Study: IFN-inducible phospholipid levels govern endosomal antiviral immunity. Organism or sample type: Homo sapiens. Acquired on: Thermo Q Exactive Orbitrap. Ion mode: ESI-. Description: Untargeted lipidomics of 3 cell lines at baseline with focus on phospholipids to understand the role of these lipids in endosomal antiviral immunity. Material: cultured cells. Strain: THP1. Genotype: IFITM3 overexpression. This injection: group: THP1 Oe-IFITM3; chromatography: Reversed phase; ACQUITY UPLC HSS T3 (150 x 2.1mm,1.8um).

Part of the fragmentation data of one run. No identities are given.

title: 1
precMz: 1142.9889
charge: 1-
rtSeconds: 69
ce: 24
msms:
  - {mz: 116.971, i: 9}
  - {mz: 127.000, i: 18}
  - {mz: 141.016, i: 100}
  - {mz: 142.020, i: 4}
  - {mz: 198.976, i: 3}
  - {mz: 209.004, i: 8}
  - {mz: 223.020, i: 40}
  - {mz: 280.979, i: 8}
  - {mz: 291.008, i: 23}
  - {mz: 305.024, i: 78}
  - {mz: 306.028, i: 10}
  - {mz: 338.939, i: 4}
  - {mz: 362.984, i: 8}
  - {mz: 373.011, i: 19}
  - {mz: 387.028, i: 47}
  - {mz: 388.031, i: 8}
  - {mz: 444.985, i: 4}
  - {mz: 446.984, i: 4}
  - {mz: 455.014, i: 8}
  - {mz: 468.958, i: 3}
  - {mz: 469.030, i: 16}
  - {mz: 526.987, i: 3}
  - {mz: 537.019, i: 4}
  - {mz: 550.950, i: 5}
  - {mz: 551.033, i: 8}
  - {mz: 618.934, i: 3}
  - {mz: 632.951, i: 6}
  - {mz: 633.043, i: 3}
  - {mz: 700.933, i: 3}

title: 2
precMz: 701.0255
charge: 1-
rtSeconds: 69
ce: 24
msms:
  - {mz: 59.012, i: 5}
  - {mz: 127.000, i: 56}
  - {mz: 141.016, i: 100}
  - {mz: 142.019, i: 4}
  - {mz: 209.004, i: 23}
  - {mz: 223.020, i: 34}
  - {mz: 291.008, i: 32}
  - {mz: 305.024, i: 28}
  - {mz: 373.011, i: 9}
  - {mz: 387.026, i: 5}

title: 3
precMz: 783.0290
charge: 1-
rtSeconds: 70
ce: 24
msms:
  - {mz: 59.012, i: 7}
  - {mz: 127.000, i: 51}
  - {mz: 141.016, i: 100}
  - {mz: 142.019, i: 5}
  - {mz: 209.004, i: 22}
  - {mz: 223.020, i: 38}
  - {mz: 291.008, i: 42}
  - {mz: 305.024, i: 43}
  - {mz: 306.028, i: 3}
  - {mz: 373.011, i: 19}
  - {mz: 387.026, i: 13}
  - {mz: 454.929, i: 3}

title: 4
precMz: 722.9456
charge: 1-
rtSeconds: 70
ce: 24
msms:
  - {mz: 58.044, i: 3}
  - {mz: 59.012, i: 15}
  - {mz: 92.071, i: 6}
  - {mz: 92.077, i: 15}
  - {mz: 94.924, i: 4}
  - {mz: 116.971, i: 100}
  - {mz: 127.000, i: 9}
  - {mz: 141.016, i: 55}
  - {mz: 148.044, i: 4}
  - {mz: 198.975, i: 26}
  - {mz: 223.021, i: 16}
  - {mz: 280.979, i: 41}
  - {mz: 305.024, i: 13}
  - {mz: 362.983, i: 15}
  - {mz: 375.022, i: 5}
  - {mz: 701.800, i: 5}

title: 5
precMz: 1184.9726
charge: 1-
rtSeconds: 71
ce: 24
msms:
  - {mz: 92.075, i: 7}
  - {mz: 116.971, i: 20}
  - {mz: 118.968, i: 4}
  - {mz: 127.000, i: 32}
  - {mz: 141.016, i: 100}
  - {mz: 142.020, i: 5}
  - {mz: 198.976, i: 6}
  - {mz: 200.973, i: 4}
  - {mz: 209.004, i: 6}
  - {mz: 223.021, i: 29}
  - {mz: 224.024, i: 4}
  - {mz: 266.964, i: 6}
  - {mz: 269.124, i: 4}
  - {mz: 280.979, i: 27}
  - {mz: 282.977, i: 8}
  - {mz: 291.007, i: 24}
  - {mz: 305.024, i: 51}
  - {mz: 306.028, i: 6}
  - {mz: 348.968, i: 7}
  - {mz: 362.983, i: 31}
  - {mz: 363.986, i: 4}
  - {mz: 364.979, i: 12}
  - {mz: 373.011, i: 17}
  - {mz: 387.027, i: 39}
  - {mz: 420.938, i: 5}
  - {mz: 430.973, i: 6}
  - {mz: 444.986, i: 18}
  - {mz: 455.016, i: 11}
  - {mz: 469.032, i: 11}
  - {mz: 526.990, i: 6}
  - {mz: 528.993, i: 6}
  - {mz: 551.030, i: 6}
  - {mz: 594.893, i: 5}
  - {mz: 608.993, i: 7}
  - {mz: 847.861, i: 4}
  - {mz: 1176.945, i: 5}

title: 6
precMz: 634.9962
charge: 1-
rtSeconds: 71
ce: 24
msms:
  - {mz: 59.012, i: 6}
  - {mz: 127.000, i: 16}
  - {mz: 141.016, i: 100}
  - {mz: 142.019, i: 9}
  - {mz: 209.004, i: 5}
  - {mz: 223.020, i: 24}
  - {mz: 291.009, i: 5}
  - {mz: 305.024, i: 17}
  - {mz: 306.027, i: 3}

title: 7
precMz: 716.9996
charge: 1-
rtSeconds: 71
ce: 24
msms:
  - {mz: 59.012, i: 6}
  - {mz: 127.000, i: 18}
  - {mz: 141.016, i: 100}
  - {mz: 142.019, i: 8}
  - {mz: 209.004, i: 8}
  - {mz: 223.020, i: 32}
  - {mz: 224.023, i: 3}
  - {mz: 291.008, i: 10}
  - {mz: 305.024, i: 32}
  - {mz: 306.028, i: 5}
  - {mz: 373.012, i: 3}
  - {mz: 387.026, i: 7}

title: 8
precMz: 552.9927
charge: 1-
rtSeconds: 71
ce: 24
msms:
  - {mz: 59.012, i: 7}
  - {mz: 127.000, i: 17}
  - {mz: 141.016, i: 100}
  - {mz: 142.019, i: 7}
  - {mz: 209.004, i: 4}
  - {mz: 223.020, i: 19}
  - {mz: 305.023, i: 9}

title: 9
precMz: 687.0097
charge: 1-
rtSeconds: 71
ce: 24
msms:
  - {mz: 59.012, i: 7}
  - {mz: 112.985, i: 14}
  - {mz: 127.000, i: 100}
  - {mz: 141.016, i: 82}
  - {mz: 142.019, i: 4}
  - {mz: 194.988, i: 9}
  - {mz: 209.004, i: 32}
  - {mz: 223.020, i: 22}
  - {mz: 276.992, i: 19}
  - {mz: 291.008, i: 41}
  - {mz: 292.012, i: 4}
  - {mz: 305.024, i: 15}
  - {mz: 358.996, i: 6}
  - {mz: 372.929, i: 5}
  - {mz: 373.011, i: 11}
  - {mz: 387.027, i: 4}
  - {mz: 446.883, i: 3}
  - {mz: 454.933, i: 4}

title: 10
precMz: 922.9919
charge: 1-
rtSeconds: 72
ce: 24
msms:
  - {mz: 67.996, i: 4}
  - {mz: 92.075, i: 14}
  - {mz: 102.956, i: 7}
  - {mz: 116.971, i: 36}
  - {mz: 126.025, i: 4}
  - {mz: 127.000, i: 41}
  - {mz: 141.016, i: 100}
  - {mz: 142.019, i: 4}
  - {mz: 198.976, i: 7}
  - {mz: 209.004, i: 14}
  - {mz: 223.021, i: 20}
  - {mz: 266.964, i: 12}
  - {mz: 280.979, i: 28}
  - {mz: 291.009, i: 17}
  - {mz: 305.023, i: 34}
  - {mz: 348.967, i: 13}
  - {mz: 358.993, i: 5}
  - {mz: 362.984, i: 27}
  - {mz: 373.011, i: 10}
  - {mz: 374.015, i: 4}
  - {mz: 387.027, i: 16}
  - {mz: 468.951, i: 5}
  - {mz: 494.823, i: 5}
  - {mz: 512.976, i: 5}
  - {mz: 526.904, i: 5}
  - {mz: 571.185, i: 4}
  - {mz: 703.269, i: 4}

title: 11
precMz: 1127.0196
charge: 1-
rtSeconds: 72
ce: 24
msms:
  - {mz: 92.073, i: 8}
  - {mz: 116.971, i: 5}
  - {mz: 117.020, i: 4}
  - {mz: 118.075, i: 4}
  - {mz: 127.000, i: 28}
  - {mz: 141.016, i: 100}
  - {mz: 142.020, i: 6}
  - {mz: 209.005, i: 9}
  - {mz: 223.020, i: 43}
  - {mz: 291.009, i: 36}
  - {mz: 305.024, i: 82}
  - {mz: 306.027, i: 5}
  - {mz: 373.012, i: 32}
  - {mz: 387.027, i: 60}
  - {mz: 388.029, i: 7}
  - {mz: 455.015, i: 15}
  - {mz: 468.946, i: 14}
  - {mz: 469.029, i: 19}
  - {mz: 470.499, i: 4}
  - {mz: 536.935, i: 11}
  - {mz: 537.018, i: 9}
  - {mz: 550.948, i: 21}
  - {mz: 551.027, i: 9}
  - {mz: 568.299, i: 4}
  - {mz: 605.597, i: 4}
  - {mz: 618.940, i: 15}
  - {mz: 632.953, i: 18}
  - {mz: 633.964, i: 7}
  - {mz: 634.067, i: 5}
  - {mz: 700.939, i: 13}
  - {mz: 705.037, i: 4}
  - {mz: 714.956, i: 7}
  - {mz: 782.940, i: 6}

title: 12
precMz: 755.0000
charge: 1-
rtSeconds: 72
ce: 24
msms:
  - {mz: 59.012, i: 22}
  - {mz: 112.985, i: 23}
  - {mz: 116.971, i: 9}
  - {mz: 127.000, i: 67}
  - {mz: 139.033, i: 5}
  - {mz: 141.016, i: 100}
  - {mz: 143.093, i: 5}
  - {mz: 194.988, i: 7}
  - {mz: 204.989, i: 8}
  - {mz: 209.005, i: 19}
  - {mz: 223.020, i: 23}
  - {mz: 246.981, i: 10}
  - {mz: 276.993, i: 31}
  - {mz: 291.009, i: 34}
  - {mz: 305.023, i: 7}
  - {mz: 328.986, i: 46}
  - {mz: 354.032, i: 8}
  - {mz: 358.997, i: 8}
  - {mz: 359.242, i: 5}
  - {mz: 373.010, i: 8}
  - {mz: 410.989, i: 34}
  - {mz: 436.033, i: 6}
  - {mz: 446.883, i: 7}
  - {mz: 462.215, i: 5}
